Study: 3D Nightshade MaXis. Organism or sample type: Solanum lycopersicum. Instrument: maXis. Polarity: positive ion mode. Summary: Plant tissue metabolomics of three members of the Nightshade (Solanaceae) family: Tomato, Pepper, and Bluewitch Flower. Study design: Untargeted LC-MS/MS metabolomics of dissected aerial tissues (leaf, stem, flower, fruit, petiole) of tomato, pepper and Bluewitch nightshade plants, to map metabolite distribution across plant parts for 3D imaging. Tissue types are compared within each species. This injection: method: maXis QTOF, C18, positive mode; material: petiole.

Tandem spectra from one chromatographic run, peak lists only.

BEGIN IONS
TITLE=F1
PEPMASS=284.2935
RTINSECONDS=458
116.109 56
134.096 135
135.099 53
211.137 76
282.220 420
284.294 999
END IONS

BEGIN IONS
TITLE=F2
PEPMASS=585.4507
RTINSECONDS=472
119.086 316
121.102 280
133.103 260
135.117 258
147.118 259
173.130 241
187.148 195
335.257 332
567.440 246
585.449 999
END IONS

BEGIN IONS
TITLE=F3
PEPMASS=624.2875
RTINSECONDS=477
393.969 46
475.993 43
477.986 70
540.004 148
545.254 85
546.252 36
558.016 72
605.274 56
622.029 999
624.289 71
END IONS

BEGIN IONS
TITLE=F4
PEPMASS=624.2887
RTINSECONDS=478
475.992 58
477.987 59
540.003 148
545.252 123
546.254 68
558.018 62
605.276 113
606.277 46
622.029 999
624.289 66
END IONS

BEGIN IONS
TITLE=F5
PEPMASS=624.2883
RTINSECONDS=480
393.968 73
540.005 161
545.253 428
546.256 174
573.247 138
574.253 79
605.273 311
606.278 116
622.028 999
624.289 117
END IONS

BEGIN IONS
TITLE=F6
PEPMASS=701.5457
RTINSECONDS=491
135.115 59
147.116 60
699.528 115
701.548 999
END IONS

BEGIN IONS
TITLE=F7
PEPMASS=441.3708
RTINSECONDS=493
135.121 55
149.131 81
163.150 59
177.161 116
189.164 54
191.179 65
233.191 107
235.170 50
287.236 184
441.371 999
END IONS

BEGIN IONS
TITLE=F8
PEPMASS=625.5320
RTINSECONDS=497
121.101 61
159.116 77
175.148 73
201.162 68
477.988 64
540.003 102
622.027 999
623.030 420
624.030 92
625.532 81
END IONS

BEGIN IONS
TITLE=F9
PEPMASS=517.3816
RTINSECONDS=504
159.119 69
173.132 61
197.130 61
457.328 105
458.333 48
473.357 50
515.372 76
517.383 999
END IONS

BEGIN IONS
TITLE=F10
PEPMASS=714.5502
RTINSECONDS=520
233.225 51
250.252 102
262.252 999
263.255 162
272.257 65
280.262 124
504.472 59
516.476 105
517.480 54
534.487 112
END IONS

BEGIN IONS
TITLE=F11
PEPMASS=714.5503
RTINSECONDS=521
245.225 44
250.252 104
262.252 999
263.255 175
272.257 70
280.262 121
516.474 123
517.480 49
518.487 40
534.485 82
END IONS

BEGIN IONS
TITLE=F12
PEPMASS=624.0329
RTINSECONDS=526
331.952 36
393.970 57
415.971 39
455.984 45
475.992 47
477.989 79
540.004 158
558.015 55
622.029 999
624.033 31
END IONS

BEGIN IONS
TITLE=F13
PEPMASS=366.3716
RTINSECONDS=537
200.161 32
284.293 999
285.296 188
286.296 30
366.371 537
END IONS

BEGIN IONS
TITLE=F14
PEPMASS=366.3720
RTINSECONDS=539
284.293 999
285.296 252
286.298 39
366.371 882
END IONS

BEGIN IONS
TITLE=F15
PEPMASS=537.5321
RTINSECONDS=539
213.164 35
254.247 44
281.293 426
282.278 999
282.341 40
283.280 271
284.282 58
299.304 499
300.306 67
537.533 65
END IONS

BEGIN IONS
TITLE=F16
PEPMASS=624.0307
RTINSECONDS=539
393.969 38
455.987 32
475.991 43
477.988 53
540.005 135
558.016 46
622.028 999
END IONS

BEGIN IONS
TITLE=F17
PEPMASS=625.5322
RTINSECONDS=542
161.132 110
393.965 70
455.989 70
475.989 114
477.987 96
540.004 149
541.009 97
622.028 999
623.031 427
625.534 99
END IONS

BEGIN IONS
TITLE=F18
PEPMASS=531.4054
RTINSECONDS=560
105.002 999
106.997 103
177.021 112
247.093 160
273.188 169
345.207 178
347.200 131
513.392 315
514.392 147
531.401 794
END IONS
